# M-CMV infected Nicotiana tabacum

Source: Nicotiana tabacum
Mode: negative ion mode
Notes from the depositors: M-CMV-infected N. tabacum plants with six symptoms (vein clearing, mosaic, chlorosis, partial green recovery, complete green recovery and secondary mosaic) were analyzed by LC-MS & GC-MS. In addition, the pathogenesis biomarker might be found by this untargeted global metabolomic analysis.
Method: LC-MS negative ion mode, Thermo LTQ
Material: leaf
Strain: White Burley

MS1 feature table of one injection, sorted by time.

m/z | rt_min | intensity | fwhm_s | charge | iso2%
318.6 | 5.77 | 3.1e6 | 2 | 1 | 3
317.8 | 5.77 | 1.1e6 | 3 | - | -
637.6 | 5.77 | 1.7e5 | 2 | 1 | 6
636.6 | 5.77 | 1.0e5 | 2 | - | -
635.7 | 5.77 | 3.4e4 | 3 | - | -
676.4 | 5.77 | 3.4e4 | 2 | 1 | 18
664.5 | 5.77 | 2.2e4 | 2 | 1 | 21
764.6 | 5.77 | 1.5e4 | 2 | 1 | 26
634.8 | 5.77 | 1.1e4 | 5 | - | -
650.6 | 5.77 | 1.0e4 | 2 | 1 | -
722.5 | 5.77 | 9.6e3 | 2 | - | -
781.6 | 5.77 | 8.3e3 | 3 | 1 | -
723.5 | 5.77 | 8.0e3 | 2 | 1 | -
763.7 | 5.77 | 7.8e3 | 3 | - | -
703.6 | 5.77 | 6.6e3 | 2 | 1 | -
416.3 | 5.77 | 6.6e3 | 3 | - | -
316.8 | 5.78 | 9.2e4 | 2 | - | -
452.5 | 5.78 | 1.8e4 | 2 | 1 | -
675.7 | 5.78 | 1.2e4 | 3 | - | -
674.7 | 5.78 | 8.5e3 | 2 | - | -
667.5 | 5.78 | 8.3e3 | 6 | - | -
788.9 | 5.78 | 7.1e3 | 4 | - | -
593.7 | 5.78 | 6.2e3 | 4 | - | -
778.4 | 5.79 | 6.8e3 | 14 | - | -
394.9 | 5.80 | 1.4e4 | 1 | - | -
350.9 | 5.80 | 1.0e4 | 3 | - | -
679.4 | 5.80 | 6.8e3 | 2 | 1 | -
729.8 | 5.81 | 7.6e3 | 3 | - | -
629.3 | 5.81 | 7.1e3 | 2 | 1 | -
328.9 | 5.81 | 6.9e3 | 2 | - | -
659.0 | 5.81 | 6.6e3 | 4 | - | -
641.2 | 5.82 | 5.1e4 | 2 | 1 | 11
653.4 | 5.82 | 1.7e4 | 3 | 1 | -
227.4 | 5.82 | 1.0e4 | 2 | - | -
872.5 | 5.83 | 8.9e3 | 12 | - | -
640.5 | 5.83 | 1.4e4 | 2 | - | -
789.4 | 5.84 | 3.8e4 | 5 | 1 | 24
398.1 | 5.84 | 1.8e4 | 4 | - | -
886.3 | 5.84 | 1.4e4 | 41 | - | -
283.4 | 5.85 | 1.0e6 | 5 | 1 | 2
715.1 | 5.85 | 8.8e5 | 2 | 1 | 14
356.3 | 5.85 | 2.3e5 | 4 | - | -
399.4 | 5.85 | 1.1e5 | 2 | - | -
703.1 | 5.85 | 3.2e4 | 3 | 1 | 18
418.1 | 5.85 | 2.9e4 | 3 | - | -
760.7 | 5.85 | 2.8e4 | 9 | - | -
689.2 | 5.85 | 2.6e4 | 4 | 1 | -
671.3 | 5.85 | 1.5e4 | 3 | 1 | 20
689.6 | 5.85 | 1.3e4 | 5 | - | -
871.3 | 5.85 | 1.2e4 | 30 | - | -
599.5 | 5.85 | 1.0e4 | 2 | - | -
353.5 | 5.85 | 6.3e3 | 4 | - | -
400.9 | 5.86 | 3.8e6 | 3 | 1 | -
357.1 | 5.86 | 2.4e6 | 3 | 1 | 3
400.1 | 5.86 | 5.8e5 | 3 | - | -
135.0 | 5.86 | 2.3e5 | 3 | 1 | -
91.0 | 5.86 | 1.8e5 | 3 | 1 | -
714.5 | 5.86 | 9.1e4 | 4 | - | -
432.3 | 5.86 | 5.6e4 | 4 | - | -
418.9 | 5.86 | 4.6e4 | 3 | - | -
393.2 | 5.86 | 3.9e4 | 3 | 1 | -
398.8 | 5.86 | 3.5e4 | 4 | - | -
375.1 | 5.86 | 3.1e4 | 4 | 1 | 24
419.9 | 5.86 | 2.4e4 | 2 | 1 | 11
743.6 | 5.86 | 1.5e4 | 4 | - | -
397.7 | 5.86 | 1.3e4 | 4 | - | -
916.7 | 5.86 | 1.3e4 | 4 | - | -
667.3 | 5.86 | 1.2e4 | 3 | - | -
167.1 | 5.86 | 1.1e4 | 4 | - | -
354.4 | 5.86 | 8.9e3 | 3 | - | -
649.8 | 5.86 | 7.7e3 | 49 | - | -
714.3 | 5.86 | 7.9e4 | 3 | - | -
432.9 | 5.86 | 4.7e4 | 3 | 1 | -
744.7 | 5.86 | 1.9e4 | 3 | - | -
803.1 | 5.86 | 1.4e4 | 3 | 1 | -
395.3 | 5.86 | 1.3e4 | 3 | - | -
430.5 | 5.86 | 1.1e4 | 3 | - | -
802.3 | 5.86 | 6.8e3 | 4 | - | -
670.8 | 5.86 | 6.7e3 | 3 | - | -
431.4 | 5.87 | 2.2e4 | 3 | - | -
761.7 | 5.87 | 1.7e4 | 6 | - | -
917.5 | 5.87 | 1.5e4 | 5 | 1 | -
688.7 | 5.87 | 1.5e4 | 3 | - | -
745.3 | 5.88 | 5.2e4 | 5 | 1 | -
90.4 | 5.88 | 7.4e3 | 2 | - | -
811.6 | 5.88 | 6.3e3 | 4 | 1 | -
159.1 | 5.90 | 1.6e4 | 39 | - | -
570.1 | 5.92 | 2.0e4 | 2 | 1 | -
556.2 | 5.92 | 1.7e4 | 3 | 1 | -
480.4 | 5.93 | 1.1e5 | 2 | 1 | 7
541.5 | 5.93 | 2.9e4 | 3 | - | -
542.1 | 5.94 | 4.1e4 | 2 | 1 | 7
353.0 | 5.94 | 2.0e4 | 2 | - | -
397.1 | 5.94 | 1.9e4 | 3 | - | -
396.4 | 5.94 | 1.4e4 | 3 | - | -
872.4 | 5.94 | 1.0e4 | 9 | - | -
279.4 | 5.94 | 8.2e3 | 2 | 1 | -
885.2 | 5.94 | 1.9e4 | 25 | - | -
873.0 | 5.94 | 7.6e3 | 5 | - | -
599.4 | 5.97 | 3.0e4 | 2 | 1 | 13
787.5 | 6.00 | 6.7e3 | 4 | 1 | -
397.0 | 6.00 | 2.9e4 | 2 | 1 | -
353.0 | 6.00 | 2.0e4 | 3 | 1 | -
279.4 | 6.00 | 8.1e3 | 2 | - | -
747.3 | 6.01 | 1.5e4 | 6 | 1 | 24
383.5 | 6.03 | 1.4e4 | 3 | 1 | 10
777.4 | 6.06 | 1.6e4 | 16 | - | -
661.8 | 6.06 | 6.8e3 | 14 | - | -
406.3 | 6.07 | 7.3e3 | 6 | - | -
884.6 | 6.07 | 7.1e3 | 3 | - | -
373.5 | 6.08 | 6.9e3 | 7 | - | -
644.8 | 6.08 | 6.6e3 | 30 | - | -
599.4 | 6.08 | 6.3e3 | 4 | - | -
717.7 | 6.09 | 2.4e4 | 23 | - | -
837.7 | 6.09 | 2.7e5 | 3 | 1 | 18
506.5 | 6.11 | 6.6e3 | 14 | - | -
632.8 | 6.11 | 6.6e3 | 38 | - | -
859.5 | 6.11 | 6.4e3 | 17 | - | -
778.4 | 6.12 | 9.0e3 | 15 | - | -
373.0 | 6.13 | 7.0e4 | 3 | 1 | -
329.1 | 6.13 | 4.2e4 | 2 | 1 | -
353.5 | 6.13 | 1.0e4 | 4 | - | -
106.3 | 6.14 | 8.2e3 | 4 | - | -
695.6 | 6.15 | 7.7e3 | 6 | 1 | -
311.5 | 6.15 | 1.8e4 | 2 | 1 | 7
621.8 | 6.15 | 8.1e3 | 13 | - | -
843.7 | 6.15 | 7.1e3 | 6 | 1 | -
937.5 | 6.16 | 5.0e4 | 10 | 1 | -
872.6 | 6.16 | 1.2e4 | 5 | - | -
936.7 | 6.17 | 9.5e3 | 9 | - | -
923.4 | 6.18 | 7.3e3 | 8 | 1 | -
743.6 | 6.18 | 8.0e3 | 6 | 1 | -
106.8 | 6.19 | 1.6e4 | 7 | - | -
620.8 | 6.19 | 1.4e4 | 14 | - | -
280.4 | 6.19 | 7.9e3 | 2 | - | -
671.6 | 6.20 | 1.6e4 | 5 | 1 | -
165.1 | 6.21 | 1.6e4 | 56 | - | -
372.9 | 6.22 | 8.6e5 | 2 | 1 | 3
329.1 | 6.22 | 4.0e5 | 2 | 1 | -
255.3 | 6.22 | 2.4e5 | 2 | 1 | 2
328.5 | 6.22 | 9.4e4 | 3 | - | -
135.0 | 6.22 | 8.3e4 | 2 | 1 | 8
91.0 | 6.22 | 6.0e4 | 2 | - | -
659.2 | 6.22 | 3.7e4 | 2 | - | -
179.1 | 6.22 | 3.4e4 | 31 | - | -
186.1 | 6.22 | 3.3e4 | 41 | - | -
185.1 | 6.22 | 2.2e4 | 31 | - | -
719.6 | 6.22 | 1.9e4 | 5 | 1 | 29
184.1 | 6.22 | 1.4e4 | 36 | - | -
889.2 | 6.22 | 7.8e3 | 3 | 1 | -
674.8 | 6.22 | 6.2e3 | 2 | 1 | 30
92.1 | 6.23 | 1.1e4 | 19 | - | -
861.3 | 6.23 | 8.1e3 | 13 | - | -
853.7 | 6.23 | 6.7e3 | 3 | 1 | -
913.5 | 6.25 | 1.3e4 | 4 | 1 | 21
111.9 | 6.26 | 5.3e4 | 37 | - | -
144.9 | 6.28 | 4.5e4 | 12 | - | -
228.7 | 6.28 | 8.6e3 | 8 | - | -
106.6 | 6.33 | 7.1e3 | 4 | - | -
92.3 | 6.40 | 1.4e4 | 9 | - | -
